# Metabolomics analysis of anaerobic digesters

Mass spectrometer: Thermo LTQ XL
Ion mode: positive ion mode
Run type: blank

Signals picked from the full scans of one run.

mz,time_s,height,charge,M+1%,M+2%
286.107,451,2.1e4,-,-,-
325.073,451,1.8e4,-,-,-
268.097,451,1.4e4,-,-,-
193.143,451,7.5e3,-,-,-
100.112,451,6.8e3,-,-,-
194.117,451,6.7e3,-,-,-
82.970,451,5.4e3,-,-,-
399.358,452,2.9e4,-,-,-
309.098,452,1.2e4,-,-,-
326.067,452,1.1e4,-,-,-
502.373,452,8.6e3,-,-,-
102.068,452,7.6e3,-,-,-
457.410,453,6.4e3,-,-,-
165.109,454,2.5e5,-,-,-
167.110,454,1.0e4,-,-,-
164.124,454,8.3e3,-,-,-
101.074,454,7.2e3,-,-,-
112.895,455,1.3e4,-,-,-
158.153,455,7.9e3,-,-,-
164.101,456,1.7e4,-,-,-
96.921,456,1.0e4,-,-,-
400.361,456,9.4e3,-,-,-
56.049,456,8.4e3,-,-,-
123.091,457,3.5e5,-,-,-
79.989,457,2.8e5,-,-,-
131.162,457,1.2e4,-,-,-
263.178,457,8.1e3,-,-,-
82.052,457,5.7e3,-,-,-
165.109,457,2.9e5,-,-,-
260.222,457,1.8e4,-,-,-
81.988,457,1.7e4,-,-,-
232.190,457,1.6e4,-,-,-
378.321,457,6.2e3,-,-,-
64.015,458,2.8e5,-,-,-
309.098,458,1.1e4,-,-,-
571.220,458,6.4e3,-,-,-
151.096,458,6.2e3,-,-,-
61.047,459,8.7e3,-,-,-
146.093,460,1.6e4,-,-,-
117.113,460,1.4e4,-,-,-
326.067,460,1.2e4,-,-,-
120.966,461,1.3e4,-,-,-
166.106,462,1.9e5,-,-,-
212.086,462,1.7e4,-,-,-
419.276,462,1.5e4,-,-,-
95.024,462,7.0e3,-,-,-
81.044,462,6.7e3,-,-,-
197.164,464,1.2e4,-,-,-
309.099,464,7.4e3,-,-,-
114.893,464,7.1e3,-,-,-
133.067,464,6.0e3,-,-,-
60.044,465,3.2e5,-,-,-
286.120,465,3.4e4,-,-,-
262.201,465,2.6e4,-,-,-
286.107,465,2.2e4,-,-,-
165.107,465,1.7e4,-,-,-
593.201,465,9.8e3,-,-,-
178.125,466,2.2e4,-,-,-
146.099,466,1.2e4,-,-,-
343.295,466,6.7e3,-,-,-
144.138,466,6.7e3,-,-,-
97.076,466,6.0e3,-,-,-
411.321,466,6.0e3,-,-,-
194.117,466,5.5e3,-,-,-
165.109,467,3.0e5,-,-,-
176.139,467,3.5e4,-,-,-
264.217,467,9.0e3,-,-,-
455.348,467,8.1e3,-,-,-
88.075,467,1.4e5,-,-,-
222.152,467,7.9e3,-,-,-
130.159,468,2.4e5,-,-,-
155.154,468,3.6e4,-,-,-
136.940,468,1.6e4,-,-,-
326.067,468,1.2e4,-,-,-
310.092,468,9.8e3,-,-,-
158.153,468,8.6e3,-,-,-
164.094,468,8.1e3,-,-,-
164.099,469,1.3e4,-,-,-
435.251,469,7.3e3,-,-,-
79.989,470,3.0e5,-,-,-
164.171,470,1.9e4,-,-,-
164.049,470,1.8e4,-,-,-
164.091,470,1.0e4,-,-,-
164.127,470,9.1e3,-,-,-
171.068,470,6.2e3,-,-,-
109.076,471,7.1e3,-,-,-
378.321,471,5.8e3,-,-,-
166.114,472,2.0e4,-,-,-
114.091,472,1.5e4,-,-,-
183.047,472,7.8e3,-,-,-
230.140,472,7.5e3,-,-,-
286.106,473,2.3e4,-,-,-
114.091,473,2.2e4,-,-,-
146.093,473,2.2e4,-,-,-
268.098,473,2.2e4,-,-,-
286.100,473,1.0e4,-,-,-
414.323,473,7.4e3,-,-,-
192.141,474,5.3e4,-,-,-
202.180,474,1.4e4,-,-,-
111.091,474,1.3e4,-,-,-
286.098,474,8.0e3,-,-,-
111.066,474,6.8e3,-,-,-
104.992,475,2.0e4,-,-,-
479.276,475,7.2e3,-,-,-
164.084,475,6.8e3,-,-,-
270.093,475,6.2e3,-,-,-
151.096,476,6.2e3,-,-,-
120.966,477,1.7e4,-,-,-
77.004,477,6.2e3,-,-,-
166.106,478,1.9e5,-,-,-
309.098,478,1.3e4,-,-,-
263.179,478,7.3e3,-,-,-
164.091,479,5.9e3,-,-,-
286.106,480,2.8e4,-,-,-
79.989,481,3.3e5,-,-,-
164.095,481,9.9e3,-,-,-
64.015,482,3.2e5,-,-,-
287.117,482,1.6e5,-,-,-
166.113,482,1.9e4,-,-,-
225.134,482,9.9e3,-,-,-
131.162,482,8.7e3,-,-,-
164.087,482,7.8e3,-,-,-
130.058,482,7.5e3,-,-,-
268.103,483,2.1e4,-,-,-
345.169,483,7.7e3,-,-,-
372.347,483,6.1e3,-,-,-
193.144,484,6.6e3,-,-,-
136.940,485,1.6e4,-,-,-
164.140,485,1.5e4,-,-,-
60.044,486,3.2e5,-,-,-
165.109,486,2.7e5,1,4,-
166.106,486,1.6e5,-,-,-
286.121,486,2.7e4,-,-,-
178.122,486,1.9e4,-,-,-
164.080,486,1.5e4,-,-,-
112.895,486,1.4e4,-,-,-
144.982,486,1.3e4,-,-,-
96.921,486,1.2e4,-,-,-
164.098,486,1.1e4,-,-,-
455.348,486,5.6e3,-,-,-
171.068,487,1.1e4,-,-,-
124.088,487,9.3e3,-,-,-
56.049,487,6.1e3,-,-,-
95.060,488,1.1e4,-,-,-
267.172,488,9.7e3,-,-,-
502.373,488,7.1e3,-,-,-
133.068,488,6.5e3,-,-,-
222.152,488,6.1e3,-,-,-
146.093,489,1.6e4,-,-,-
100.112,489,7.4e3,-,-,-
123.052,489,6.6e3,-,-,-
123.072,489,6.5e3,-,-,-
79.989,490,3.4e5,-,-,-
109.076,490,2.9e4,-,-,-
286.121,490,2.6e4,-,-,-
286.099,490,1.2e4,-,-,-
105.042,490,1.1e4,-,-,-
553.208,490,1.0e4,-,-,-
107.055,490,7.5e3,-,-,-
104.107,490,7.0e3,-,-,-
140.001,491,8.2e4,-,-,-
438.379,491,7.9e3,-,-,-
101.072,492,1.7e4,-,-,-
166.116,492,1.1e4,-,-,-
97.076,492,1.0e4,-,-,-
261.131,494,6.2e3,-,-,-
81.044,495,8.1e3,-,-,-
286.095,495,6.4e3,-,-,-
102.074,496,1.7e4,-,-,-
164.140,496,1.5e4,-,-,-
309.098,496,1.1e4,-,-,-
398.002,496,7.8e3,-,-,-
64.015,497,3.3e5,-,-,-
60.044,497,3.2e5,-,-,-
305.157,497,6.8e3,-,-,-
56.049,497,6.4e3,-,-,-
268.097,498,4.0e4,-,-,-
254.157,498,1.2e4,-,-,-
286.098,498,9.8e3,-,-,-
195.122,499,5.9e3,-,-,-
60.044,500,3.2e5,-,-,-
164.112,500,5.8e4,-,-,-
96.921,500,1.2e4,-,-,-
288.117,501,1.7e4,-,-,-
274.237,501,6.2e3,-,-,-
81.988,502,1.7e4,-,-,-
164.120,502,1.2e4,-,-,-
609.175,502,1.1e4,-,-,-
75.099,502,9.5e3,-,-,-
60.057,502,6.3e3,-,-,-
192.141,503,6.2e4,-,-,-
164.106,503,5.9e4,-,-,-
146.093,503,2.0e4,-,-,-
399.999,503,7.6e3,-,-,-
158.985,503,7.2e3,-,-,-
310.091,504,8.2e3,-,-,-
182.031,504,7.7e3,-,-,-
286.108,505,2.3e4,-,-,-
302.305,505,7.0e3,-,-,-
73.076,505,6.0e3,-,-,-
